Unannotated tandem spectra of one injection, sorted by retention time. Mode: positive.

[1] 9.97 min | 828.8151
(135.0026, 0.08) (146.9853, 0.07) (158.9354, 0.06) (158.9651, 0.26) (184.0593, 0.06) (200.9470, 0.14) (216.9223, 0.35) (218.9188, 0.14) (226.9509, 1.00) (284.9048, 0.07) (294.9247, 0.06) (336.9302, 0.12) (352.8901, 0.23) (354.9012, 0.16) (362.9238, 0.15) (420.8820, 0.18) (430.8969, 0.07) (430.9196, 0.07)

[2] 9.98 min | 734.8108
(135.0005, 0.13) (158.9363, 0.08) (158.9623, 0.28) (175.0364, 0.05) (184.0737, 0.26) (200.9533, 0.24) (202.9837, 0.06) (216.9241, 0.06) (226.9509, 1.00) (228.9553, 0.06) (260.9471, 0.06) (270.9800, 0.09) (294.9365, 0.08) (326.9046, 0.07) (336.9268, 0.08) (394.8825, 0.06) (460.8776, 0.05) (495.2835, 0.06)

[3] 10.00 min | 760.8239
(135.0077, 0.05) (158.9644, 0.16) (184.0300, 0.05) (184.0738, 0.93) (185.0670, 0.06) (200.9471, 0.09) (216.9193, 0.37) (218.9213, 0.19) (226.9511, 1.00) (227.9502, 0.04) (228.9582, 0.04) (294.9399, 0.11) (352.8800, 0.13) (352.9005, 0.12) (354.8883, 0.05) (420.8822, 0.09) (430.9070, 0.06) (472.9200, 0.04)

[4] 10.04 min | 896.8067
(158.9697, 0.16) (200.9583, 0.08) (216.9224, 0.35) (218.9124, 0.13) (226.9507, 1.00) (284.9153, 0.08) (294.9445, 0.12) (336.9255, 0.09) (352.9016, 0.22) (354.8764, 0.07) (354.8987, 0.11) (354.9667, 0.07) (362.9331, 0.07) (420.8868, 0.54) (422.8858, 0.07) (430.9141, 0.09) (893.7067, 0.08) (894.6970, 0.09)

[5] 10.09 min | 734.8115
(135.0066, 0.13) (158.9604, 0.24) (174.1365, 0.06) (175.0392, 0.05) (184.0719, 0.16) (200.9535, 0.35) (216.9216, 0.21) (226.9500, 1.00) (227.9457, 0.06) (255.0445, 0.05) (256.9549, 0.07) (270.9779, 0.13) (324.8955, 0.06) (326.9046, 0.06) (352.8888, 0.05) (362.9320, 0.09) (601.4327, 0.05) (731.4715, 0.07)

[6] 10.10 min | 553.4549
(158.9643, 0.19) (206.8938, 0.06) (216.9180, 0.28) (226.9516, 0.10) (298.2993, 0.04) (298.3461, 0.10) (550.5387, 0.08) (550.6255, 1.00) (551.5049, 0.06) (551.5357, 0.07) (551.6278, 0.62) (553.4597, 0.35)

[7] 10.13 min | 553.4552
(107.9612, 0.05) (158.9626, 0.15) (213.0100, 0.07) (216.9218, 0.33) (226.9511, 0.13) (255.0528, 0.05) (263.0510, 0.05) (284.0048, 0.04) (296.3281, 0.04) (298.3475, 0.18) (550.5248, 0.07) (550.6216, 0.97) (551.4899, 0.05) (551.5682, 0.28) (551.6258, 1.00) (553.4509, 0.50)

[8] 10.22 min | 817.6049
(134.9969, 0.11) (158.9701, 0.09) (174.9475, 0.05) (184.0723, 0.18) (200.9519, 0.10) (216.9241, 0.21) (226.9512, 0.36) (270.9446, 0.05) (270.9753, 0.22) (271.1103, 0.06) (271.9805, 0.05) (336.9291, 0.08) (342.8665, 0.06) (352.8907, 0.10) (404.9042, 0.07) (407.9974, 0.05) (566.8649, 0.06) (817.6143, 1.00)

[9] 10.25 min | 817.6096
(135.0035, 0.21) (158.9668, 0.13) (184.0673, 0.11) (200.9517, 0.15) (206.8967, 0.06) (216.9202, 0.30) (226.9016, 0.06) (226.9537, 0.58) (255.9855, 0.09) (270.9763, 0.24) (310.9173, 0.07) (342.8756, 0.05) (352.8954, 0.06) (362.9329, 0.05) (410.8512, 0.06) (420.8685, 0.07) (421.2191, 0.06) (817.6110, 1.00)

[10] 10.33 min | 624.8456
(158.9652, 0.35) (200.9106, 0.04) (200.9568, 0.05) (216.9237, 0.39) (218.9155, 0.14) (226.9513, 0.49) (351.9569, 0.07) (354.8922, 0.06) (362.9137, 0.05) (413.9723, 0.04) (475.9529, 0.06) (475.9974, 0.05) (477.9787, 0.07) (540.0005, 0.16) (541.0166, 0.04) (621.8643, 0.06) (622.0318, 1.00) (623.0385, 0.17)

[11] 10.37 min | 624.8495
(158.9664, 0.29) (200.9517, 0.07) (216.9214, 0.56) (217.0777, 0.05) (218.9177, 0.14) (226.9491, 0.56) (371.9711, 0.04) (393.9712, 0.04) (413.9546, 0.05) (414.9350, 0.04) (416.9528, 0.04) (455.9741, 0.07) (476.0113, 0.08) (477.9887, 0.08) (540.0110, 0.16) (541.0223, 0.05) (622.0298, 1.00) (623.0230, 0.18)

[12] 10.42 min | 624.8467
(158.9641, 0.19) (200.9455, 0.07) (216.9207, 0.42) (218.9206, 0.08) (226.9204, 0.10) (226.9530, 0.53) (393.9559, 0.05) (393.9925, 0.05) (413.9753, 0.06) (455.9823, 0.06) (476.0009, 0.07) (477.9849, 0.10) (540.0086, 0.14) (542.0294, 0.05) (557.9996, 0.06) (621.9556, 0.22) (622.0308, 1.00) (623.0095, 0.24)

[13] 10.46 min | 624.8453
(158.9662, 0.21) (200.9526, 0.15) (216.9225, 0.54) (218.9216, 0.14) (226.9502, 0.42) (331.9564, 0.06) (333.9519, 0.05) (393.9735, 0.07) (413.9491, 0.05) (415.9747, 0.05) (475.9829, 0.08) (477.9939, 0.08) (539.9768, 0.12) (541.0247, 0.04) (558.0216, 0.08) (622.0269, 1.00) (622.9723, 0.05) (623.0217, 0.16)

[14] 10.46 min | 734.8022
(135.0009, 0.17) (158.9636, 0.27) (184.0689, 0.35) (190.9245, 0.07) (190.9718, 0.05) (200.9514, 0.24) (216.9236, 0.06) (226.9491, 1.00) (227.9380, 0.06) (227.9574, 0.06) (260.9369, 0.09) (270.9865, 0.12) (294.9406, 0.11) (324.8982, 0.08) (326.9888, 0.08) (336.9244, 0.07) (362.9213, 0.18) (430.9170, 0.06)

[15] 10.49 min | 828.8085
(158.9668, 0.06) (200.9534, 0.17) (216.9238, 0.45) (218.9182, 0.16) (226.9513, 1.00) (270.9825, 0.08) (285.0006, 0.07) (294.9400, 0.18) (336.9207, 0.08) (352.8923, 0.37) (354.9044, 0.08) (362.9328, 0.17) (420.8679, 0.12) (420.8903, 0.15) (422.8824, 0.06) (430.8849, 0.07) (430.9260, 0.06) (529.2669, 0.05)

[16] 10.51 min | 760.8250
(134.9990, 0.06) (158.9655, 0.23) (184.0723, 0.79) (185.0736, 0.07) (200.9517, 0.18) (216.8827, 0.05) (216.9208, 0.58) (218.9026, 0.08) (218.9228, 0.16) (226.9505, 1.00) (227.9654, 0.07) (294.9382, 0.05) (336.9392, 0.06) (352.8992, 0.13) (352.9658, 0.05) (354.8943, 0.08) (362.9218, 0.10) (420.8837, 0.06)

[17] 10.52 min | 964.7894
(158.9612, 0.07) (200.9539, 0.10) (216.9226, 0.14) (218.9210, 0.10) (226.9507, 1.00) (227.9490, 0.07) (270.9807, 0.11) (352.8959, 0.16) (354.8900, 0.08) (362.9240, 0.11) (420.8800, 0.13) (422.8713, 0.08) (430.9168, 0.12) (488.8942, 0.14) (489.8772, 0.08) (489.9061, 0.07) (624.8135, 0.09) (808.5366, 0.07)

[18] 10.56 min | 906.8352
(158.9633, 0.09) (216.9276, 0.04) (226.9527, 1.00) (228.9413, 0.04) (270.9727, 0.09) (294.9377, 0.20) (362.9245, 0.43) (430.9137, 0.41) (498.8864, 0.11) (566.8852, 0.05)

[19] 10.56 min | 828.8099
(158.9644, 0.16) (200.9451, 0.10) (201.9574, 0.07) (216.9192, 0.30) (218.9177, 0.09) (226.9516, 1.00) (270.9804, 0.11) (284.9069, 0.09) (292.9241, 0.05) (298.0135, 0.05) (352.8480, 0.05) (352.9002, 0.22) (353.9073, 0.05) (354.8982, 0.05) (420.8556, 0.06) (420.8915, 0.10) (430.9312, 0.08) (556.8489, 0.06)

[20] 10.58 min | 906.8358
(158.9619, 0.05) (200.9542, 0.05) (226.9527, 1.00) (294.9342, 0.10) (362.9247, 0.29) (430.9073, 0.26) (498.9087, 0.08) (566.8889, 0.06)

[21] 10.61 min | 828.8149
(135.0000, 0.06) (158.9585, 0.09) (216.9224, 0.28) (218.9195, 0.13) (226.9084, 0.07) (226.9532, 1.00) (270.9698, 0.09) (284.9142, 0.06) (287.9671, 0.05) (294.9395, 0.08) (336.9315, 0.06) (352.8922, 0.14) (354.8911, 0.05) (362.9202, 0.11) (420.8689, 0.13) (422.8815, 0.06) (430.9140, 0.10) (488.8642, 0.07)

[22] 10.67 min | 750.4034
(135.0063, 0.04) (200.9487, 0.05) (216.9227, 0.07) (218.9155, 0.05) (226.9511, 0.28) (270.9779, 0.16) (362.9309, 0.04) (693.3454, 0.05) (695.3508, 0.04) (709.3843, 1.00) (710.3862, 0.37) (711.3829, 0.37) (712.3869, 0.15)

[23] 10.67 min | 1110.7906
(135.0092, 0.09) (158.9630, 0.29) (200.9494, 0.08) (226.9508, 1.00) (270.9727, 0.10) (362.9215, 0.46) (420.8803, 0.09) (430.9153, 0.60) (431.9196, 0.07) (450.9997, 0.06) (488.8672, 0.10) (498.8982, 0.31) (566.8730, 0.24) (634.8656, 0.23) (702.8658, 0.12) (770.8582, 0.07) (808.5850, 0.12) (838.8431, 0.10)

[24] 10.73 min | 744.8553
(135.0018, 0.13) (158.9693, 0.13) (200.9163, 0.16) (200.9523, 1.00) (216.9176, 0.09) (226.8986, 0.05) (226.9219, 0.08) (226.9507, 0.28) (270.9727, 0.40) (336.9009, 0.16) (338.8673, 0.04) (362.9103, 0.06) (404.9237, 0.23) (406.9514, 0.05) (407.0309, 0.04) (452.9914, 0.04) (516.9392, 0.04)

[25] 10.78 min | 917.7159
(146.9804, 0.09) (158.9621, 0.09) (226.9506, 1.00) (243.9401, 0.08) (310.9341, 0.08) (314.9834, 0.09) (317.2070, 0.23) (362.9326, 0.12) (430.9114, 0.11) (437.8828, 0.08) (498.8654, 0.09) (637.4828, 0.14) (638.4360, 0.08) (638.4810, 0.11) (781.5625, 0.10) (782.5759, 0.15) (783.5169, 0.08) (917.7199, 0.58)

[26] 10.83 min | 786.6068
(158.9656, 0.05) (184.0731, 1.00) (185.0773, 0.12) (226.9192, 0.05) (226.9488, 0.15) (786.6136, 0.05)

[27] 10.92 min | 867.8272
(146.9797, 0.06) (158.9305, 0.06) (158.9664, 0.10) (200.9500, 0.13) (216.9228, 0.09) (226.9501, 1.00) (227.9605, 0.06) (270.9582, 0.08) (270.9790, 0.17) (294.9382, 0.15) (311.9175, 0.07) (336.9320, 0.06) (342.9032, 0.06) (362.9283, 0.16) (392.8923, 0.11) (430.8989, 0.08) (431.9225, 0.06) (498.8882, 0.07)

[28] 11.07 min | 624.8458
(158.9619, 0.23) (200.9495, 0.15) (216.9224, 0.31) (217.0831, 0.06) (218.9174, 0.13) (226.9534, 0.43) (254.2691, 0.05) (269.9970, 0.06) (270.9834, 0.06) (294.9318, 0.06) (418.9993, 0.05) (421.2000, 0.07) (421.2349, 0.05) (540.0170, 0.21) (558.0113, 0.11) (621.9252, 0.09) (622.0300, 1.00) (623.0354, 0.30)

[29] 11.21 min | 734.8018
(135.0056, 0.11) (158.9476, 0.05) (158.9697, 0.14) (175.9724, 0.04) (176.0623, 0.06) (184.0735, 0.07) (226.8979, 0.10) (226.9524, 1.00) (229.1501, 0.04) (256.9562, 0.11) (294.9369, 0.10) (325.2051, 0.06) (327.2235, 0.05) (362.9241, 0.11) (392.8951, 0.05) (394.0372, 0.04) (430.9179, 0.12) (529.2216, 0.04)

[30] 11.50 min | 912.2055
(158.9621, 0.14) (200.9544, 0.15) (216.9221, 0.08) (225.0508, 0.06) (226.9477, 1.00) (239.1023, 0.07) (270.9770, 0.14) (298.0224, 0.06) (300.0659, 0.07) (301.0513, 0.06) (336.9276, 0.09) (359.0172, 0.08) (362.9230, 0.25) (404.9020, 0.08) (430.8977, 0.13) (437.1826, 0.08) (756.8163, 0.07) (808.5949, 0.06)

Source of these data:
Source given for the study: animalia
Instrument: maXis
Preparation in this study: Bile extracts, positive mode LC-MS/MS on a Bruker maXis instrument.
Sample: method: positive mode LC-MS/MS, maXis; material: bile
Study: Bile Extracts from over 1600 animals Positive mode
